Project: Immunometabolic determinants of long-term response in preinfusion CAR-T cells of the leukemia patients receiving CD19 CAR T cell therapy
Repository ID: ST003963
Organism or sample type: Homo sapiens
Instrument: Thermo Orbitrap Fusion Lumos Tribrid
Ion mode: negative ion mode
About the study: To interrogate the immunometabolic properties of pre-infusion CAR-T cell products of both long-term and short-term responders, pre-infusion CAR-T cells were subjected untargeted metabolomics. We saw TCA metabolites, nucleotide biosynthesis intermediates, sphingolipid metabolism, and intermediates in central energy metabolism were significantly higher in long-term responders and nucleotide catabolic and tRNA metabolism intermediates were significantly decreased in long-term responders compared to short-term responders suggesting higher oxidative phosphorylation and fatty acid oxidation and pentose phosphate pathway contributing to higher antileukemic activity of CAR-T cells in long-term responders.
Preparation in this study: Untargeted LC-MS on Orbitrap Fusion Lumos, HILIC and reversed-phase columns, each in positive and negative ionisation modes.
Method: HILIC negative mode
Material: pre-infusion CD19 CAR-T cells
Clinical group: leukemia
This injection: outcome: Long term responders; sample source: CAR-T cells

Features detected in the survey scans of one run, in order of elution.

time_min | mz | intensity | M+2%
6.91 | 125.0244 | 3.1e4 | -
6.92 | 180.0419 | 3.1e4 | -
6.93 | 194.9890 | 2.5e5 | -
6.94 | 139.0016 | 1.1e5 | -
6.94 | 94.0298 | 6.9e4 | -
6.95 | 179.0560 | 2.6e5 | -
6.96 | 141.0036 | 3.2e5 | -
6.96 | 129.0558 | 2.1e5 | -
6.97 | 282.9755 | 2.5e5 | -
6.97 | 374.0145 | 1.9e5 | -
6.98 | 364.9784 | 3.2e5 | -
6.98 | 124.0016 | 2.4e5 | -
6.98 | 82.0032 | 2.3e5 | -
6.98 | 797.5451 | 1.9e5 | -
6.98 | 370.0164 | 1.8e5 | -
6.98 | 446.9822 | 1.8e5 | -
6.98 | 452.0205 | 1.7e5 | -
6.98 | 78.3899 | 1.3e5 | -
6.99 | 140.5933 | 2.5e5 | -
6.99 | 76.2570 | 2.5e5 | -
6.99 | 133.0021 | 2.0e5 | -
6.99 | 141.4425 | 2.0e5 | -
6.99 | 288.0135 | 2.0e5 | -
6.99 | 690.9964 | 1.8e5 | -
6.99 | 79.4489 | 1.6e5 | -
7.00 | 70.3393 | 3.3e5 | -
7.00 | 201.6798 | 3.2e5 | -
7.00 | 608.9924 | 3.0e5 | -
7.00 | 76.2558 | 2.1e5 | -
7.00 | 117.2576 | 1.6e5 | -
7.00 | 70.3377 | 1.5e5 | -
7.01 | 79.4511 | 2.3e5 | -
7.01 | 73.6547 | 2.3e5 | -
7.01 | 96.7583 | 1.9e5 | -
7.01 | 117.2594 | 1.3e5 | -
7.02 | 141.2478 | 3.4e5 | -
7.02 | 140.7882 | 3.3e5 | -
7.02 | 171.0274 | 1.8e5 | -
7.02 | 99.0074 | 1.0e5 | -
7.03 | 96.7565 | 1.9e5 | -
7.05 | 179.0560 | 1.7e5 | -
7.06 | 232.9248 | 3.0e5 | -
7.08 | 282.9753 | 8.3e4 | -
7.09 | 116.0255 | 2.1e5 | -
7.09 | 143.0360 | 1.1e5 | -
7.09 | 279.3759 | 5.3e4 | -
7.10 | 111.0200 | 2.8e5 | -
7.10 | 113.0608 | 4.1e4 | -
7.12 | 210.0382 | 1.9e5 | -
7.12 | 202.2495 | 6.1e4 | -
7.12 | 358.9954 | 5.7e4 | -
7.12 | 440.9985 | 4.7e4 | -
7.12 | 180.0421 | 3.2e4 | -
7.13 | 141.0065 | 7.6e4 | -
7.13 | 390.0011 | 7.1e4 | -
7.13 | 117.0014 | 4.5e4 | -
7.13 | 554.0068 | 3.8e4 | -
7.13 | 181.0349 | 3.2e4 | -
7.13 | 472.0046 | 3.2e4 | -
7.14 | 194.9890 | 3.4e5 | -
7.14 | 95.0251 | 1.2e5 | -
7.14 | 222.0299 | 9.7e4 | -
7.14 | 303.0337 | 8.2e4 | -
7.14 | 369.9980 | 3.4e4 | -
7.14 | 485.0041 | 2.9e4 | -
7.15 | 94.9806 | 2.3e5 | -
7.15 | 323.0443 | 1.1e5 | -
7.15 | 201.0213 | 8.5e4 | -
7.15 | 280.9973 | 7.3e4 | -
7.15 | 276.9915 | 6.9e4 | -
7.15 | 278.9970 | 6.2e4 | -
7.15 | 120.0383 | 5.3e4 | -
7.15 | 205.2080 | 5.1e4 | -
7.15 | 197.0934 | 4.8e4 | -
7.15 | 186.0777 | 3.7e4 | -
7.16 | 88.0040 | 2.2e5 | -
7.16 | 307.0320 | 1.6e5 | -
7.16 | 223.0263 | 8.4e4 | -
7.16 | 77.0546 | 7.2e4 | -
7.16 | 143.0262 | 5.0e4 | -
7.16 | 171.0201 | 4.4e4 | -
7.17 | 225.0293 | 3.3e5 | -
7.17 | 72.9931 | 1.1e5 | -
7.17 | 203.0471 | 7.2e4 | -
7.17 | 120.0166 | 6.1e4 | -
7.17 | 604.9562 | 4.6e4 | -
7.17 | 194.9397 | 4.5e4 | -
7.17 | 549.0174 | 4.0e4 | -
7.18 | 91.0302 | 1.3e5 | -
7.18 | 239.0706 | 8.3e4 | -
7.18 | 158.9391 | 7.8e4 | -
7.18 | 305.0788 | 5.6e4 | -
7.18 | 120.0203 | 5.4e4 | -
7.18 | 137.0275 | 5.4e4 | -
7.18 | 155.0714 | 5.2e4 | -
7.19 | 112.9992 | 2.7e5 | -
7.19 | 143.0714 | 1.4e5 | -
7.19 | 729.1115 | 1.3e5 | -
7.19 | 98.0247 | 1.2e5 | -
7.19 | 648.1112 | 6.3e4 | -
7.20 | 197.9637 | 4.8e4 | -
7.20 | 403.0927 | 3.6e4 | -
7.20 | 146.0247 | 3.5e4 | -
7.21 | 321.0901 | 2.0e5 | -
7.22 | 101.0244 | 1.4e5 | -
7.22 | 237.1175 | 5.3e4 | -
7.23 | 647.1080 | 2.2e5 | -
7.23 | 115.0401 | 1.9e5 | -
7.23 | 87.0087 | 1.8e5 | -
7.23 | 202.0367 | 1.6e5 | -
7.23 | 145.0506 | 1.1e5 | -
7.23 | 337.0590 | 1.1e5 | -
7.23 | 266.0815 | 1.0e5 | -
7.23 | 373.0663 | 9.4e4 | -
7.23 | 484.1038 | 9.1e4 | -
7.23 | 89.8136 | 7.5e4 | -
7.23 | 743.1831 | 7.1e4 | -
7.23 | 202.1152 | 7.1e4 | -
7.23 | 433.1331 | 6.8e4 | -
7.23 | 150.0673 | 6.5e4 | -
7.23 | 156.9908 | 6.4e4 | -
7.23 | 419.0625 | 6.4e4 | -
7.23 | 321.0997 | 6.4e4 | -
7.23 | 515.1367 | 4.7e4 | -
7.23 | 501.0653 | 4.3e4 | -
7.23 | 662.1815 | 4.0e4 | -
7.23 | 88.0670 | 3.8e4 | -
7.24 | 255.0557 | 2.2e5 | -
7.24 | 259.0730 | 7.5e4 | -
7.24 | 106.0776 | 6.0e4 | -
7.24 | 411.1516 | 4.9e4 | -
7.24 | 322.0928 | 3.6e4 | -
7.24 | 257.0155 | 3.6e4 | -
7.24 | 583.0673 | 3.1e4 | -
7.25 | 109.0408 | 6.0e4 | -
7.26 | 72.9931 | 1.5e5 | -
7.26 | 485.0972 | 3.1e4 | -
7.27 | 94.9806 | 2.3e5 | -
7.27 | 95.0251 | 1.3e5 | -
7.28 | 101.0244 | 1.4e5 | -
7.28 | 112.0041 | 4.2e4 | -
7.29 | 87.0087 | 1.8e5 | -
7.29 | 100.0040 | 1.5e5 | -
7.29 | 522.9523 | 6.9e4 | -
7.29 | 129.0307 | 3.3e4 | -
7.30 | 440.9494 | 8.9e4 | -
7.30 | 331.0645 | 4.5e4 | -
7.30 | 141.0304 | 4.1e4 | -
7.30 | 500.9161 | 3.6e4 | -
7.30 | 418.9673 | 3.2e4 | -
7.30 | 111.0200 | 3.0e5 | -
7.30 | 73.0295 | 1.7e5 | -
7.31 | 115.0400 | 2.0e5 | -
7.31 | 116.0254 | 1.9e5 | -
7.31 | 236.9999 | 3.3e4 | -
7.32 | 122.9758 | 1.6e5 | -
7.32 | 116.9285 | 1.4e5 | -
7.32 | 114.0197 | 1.0e5 | -
7.32 | 165.0751 | 1.0e5 | -
7.32 | 92.0254 | 9.7e4 | -
7.32 | 202.0392 | 7.7e4 | -
7.32 | 249.0612 | 7.4e4 | -
7.32 | 440.8949 | 3.7e4 | -
7.32 | 522.8977 | 3.6e4 | -
7.32 | 236.9534 | 3.2e4 | -
7.33 | 135.0299 | 1.5e5 | -
7.33 | 257.0279 | 9.8e4 | -
7.33 | 115.0513 | 6.9e4 | -
7.33 | 300.9916 | 6.3e4 | -
7.33 | 279.0097 | 6.1e4 | -
7.33 | 170.0459 | 3.0e4 | -
7.34 | 112.9992 | 2.8e5 | -
7.34 | 94.9806 | 2.4e5 | -
7.34 | 88.0040 | 2.3e5 | -
7.34 | 133.0142 | 1.3e5 | -
7.34 | 175.0247 | 7.8e4 | -
7.35 | 72.9931 | 2.1e5 | -
7.35 | 201.6864 | 1.4e5 | -
7.35 | 98.0247 | 1.3e5 | -
7.35 | 211.0754 | 7.3e4 | -
7.35 | 131.0714 | 5.0e4 | -
7.36 | 295.0499 | 3.1e5 | -
7.36 | 202.0963 | 2.7e5 | -
7.36 | 127.0019 | 2.1e5 | -
7.36 | 295.0968 | 4.7e4 | -
7.36 | 251.0702 | 4.0e4 | -
7.36 | 92.9749 | 3.9e4 | -
7.36 | 202.1427 | 3.6e4 | -
7.36 | 519.0133 | 3.1e4 | -
7.37 | 579.1756 | 2.2e5 | -
7.37 | 475.1904 | 2.1e5 | -
7.37 | 88.0040 | 2.1e5 | -
7.37 | 661.1793 | 1.5e5 | -
7.37 | 333.0739 | 9.6e4 | -
7.37 | 202.1121 | 7.9e4 | -
7.37 | 178.2937 | 7.8e4 | -
7.37 | 201.3525 | 7.2e4 | -
7.37 | 375.1267 | 4.7e4 | -
7.37 | 199.0984 | 4.4e4 | -
7.37 | 193.0654 | 3.8e4 | -
